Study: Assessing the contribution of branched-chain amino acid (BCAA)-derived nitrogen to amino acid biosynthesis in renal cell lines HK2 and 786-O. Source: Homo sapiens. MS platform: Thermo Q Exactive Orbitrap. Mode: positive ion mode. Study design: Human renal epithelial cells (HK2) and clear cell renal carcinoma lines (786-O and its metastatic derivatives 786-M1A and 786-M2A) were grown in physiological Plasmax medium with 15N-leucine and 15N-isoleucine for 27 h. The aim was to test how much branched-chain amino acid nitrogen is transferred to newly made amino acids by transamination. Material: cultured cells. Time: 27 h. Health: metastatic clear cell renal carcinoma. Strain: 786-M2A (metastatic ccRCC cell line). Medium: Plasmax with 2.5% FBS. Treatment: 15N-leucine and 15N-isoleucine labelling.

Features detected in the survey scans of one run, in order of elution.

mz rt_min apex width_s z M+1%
186.076 12.15 2.9e5 15 - -
158.081 12.15 2.1e5 52 - -
280.164 12.15 1.6e5 140 - -
293.097 12.15 1.4e5 23 - -
260.127 12.15 1.3e5 48 - -
250.987 12.15 1.3e5 85 - -
578.773 12.15 9.1e4 20 - -
98.984 12.17 1.0e6 54 - -
204.086 12.17 5.0e5 22 - -
138.055 12.17 1.9e5 22 - -
580.781 12.17 1.2e5 37 - -
244.117 12.17 1.2e5 115 - -
676.750 12.17 8.8e4 18 - -
391.283 12.20 4.5e5 401 - -
207.158 12.20 1.8e5 148 - -
144.065 12.20 1.3e5 44 - -
550.819 12.20 1.2e5 47 - -
277.179 12.20 1.2e5 28 - -
306.245 12.20 9.6e4 14 - -
416.859 12.22 4.0e5 20 - -
240.924 12.22 3.4e5 47 - -
336.893 12.22 2.8e5 29 - -
528.837 12.22 1.3e5 30 - -
353.919 12.22 1.1e5 24 - -
276.154 12.22 8.9e4 14 - -
648.795 12.22 8.8e4 39 - -
338.075 12.24 8.8e5 14 1 10
122.071 12.24 2.5e5 29 - -
191.066 12.24 2.4e5 11 - -
215.023 12.24 9.7e4 124 - -
373.910 12.26 2.5e5 21 - -
260.221 12.26 2.2e5 109 - -
187.999 12.26 1.8e5 43 - -
433.885 12.26 1.6e5 20 - -
144.047 12.26 1.4e5 25 - -
139.097 12.26 1.1e5 16 - -
140.081 12.26 9.4e4 23 - -
213.159 12.26 9.0e4 23 - -
438.841 12.28 7.7e5 28 - -
460.823 12.28 5.1e5 30 - -
429.032 12.28 4.5e5 32 1 15
140.010 12.28 4.2e5 183 - -
316.960 12.28 2.9e5 30 - -
338.901 12.28 2.1e5 33 - -
162.112 12.28 2.0e5 13 - -
188.957 12.28 1.9e5 19 - -
324.058 12.28 1.8e5 10 - -
123.964 12.28 1.1e5 35 - -
447.066 12.30 5.6e5 11 1 17
144.985 12.30 4.1e5 8 - -
358.875 12.30 3.1e5 39 - -
482.805 12.30 1.9e5 35 - -
144.988 12.30 1.9e5 39 - -
275.933 12.30 1.8e5 34 - -
558.799 12.30 1.0e5 39 - -
498.808 12.30 8.5e4 29 - -
183.974 12.32 2.2e5 62 - -
430.860 12.32 2.2e5 40 - -
190.957 12.32 1.9e5 40 - -
256.927 12.32 1.2e5 26 - -
147.977 12.32 1.1e5 43 - -
103.955 12.34 8.2e5 39 - -
105.953 12.34 3.6e5 39 - -
215.163 12.34 1.0e5 132 - -
142.948 12.36 1.0e6 62 - -
260.010 12.36 4.2e5 53 - -
203.006 12.36 2.1e5 47 - -
145.979 12.36 2.0e5 39 - -
236.994 12.36 1.5e5 54 - -
177.957 12.36 1.4e5 39 - -
243.026 12.36 1.4e5 8 - -
146.974 12.36 8.9e4 29 - -
238.179 12.36 8.8e4 24 - -
176.961 12.38 4.4e5 47 - -
436.877 12.38 1.1e5 35 - -
164.091 12.38 9.4e4 52 - -
678.757 12.38 9.4e4 37 - -
170.117 12.40 1.7e5 140 - -
144.975 12.40 1.5e5 16 - -
228.122 12.40 1.4e5 54 - -
188.091 12.40 1.1e5 106 - -
172.096 12.43 3.0e5 183 - -
121.966 12.43 2.1e5 35 - -
212.127 12.43 1.8e5 43 - -
212.079 12.43 1.2e5 78 - -
155.106 12.43 1.1e5 149 - -
145.001 12.43 1.1e5 20 - -
232.190 12.45 3.7e5 123 - -
257.148 12.45 1.6e5 119 - -
567.060 12.45 1.5e5 13 - -
589.042 12.47 4.9e5 11 1 29
134.044 12.47 4.6e5 11 - -
423.031 12.47 2.8e5 10 - -
406.005 12.47 2.6e5 10 - -
611.024 12.47 2.0e5 10 - -
212.062 12.47 1.6e5 18 - -
212.108 12.47 1.6e5 19 - -
217.987 12.47 1.2e5 43 - -
135.041 12.47 1.2e5 11 - -
144.990 12.47 9.9e4 21 - -
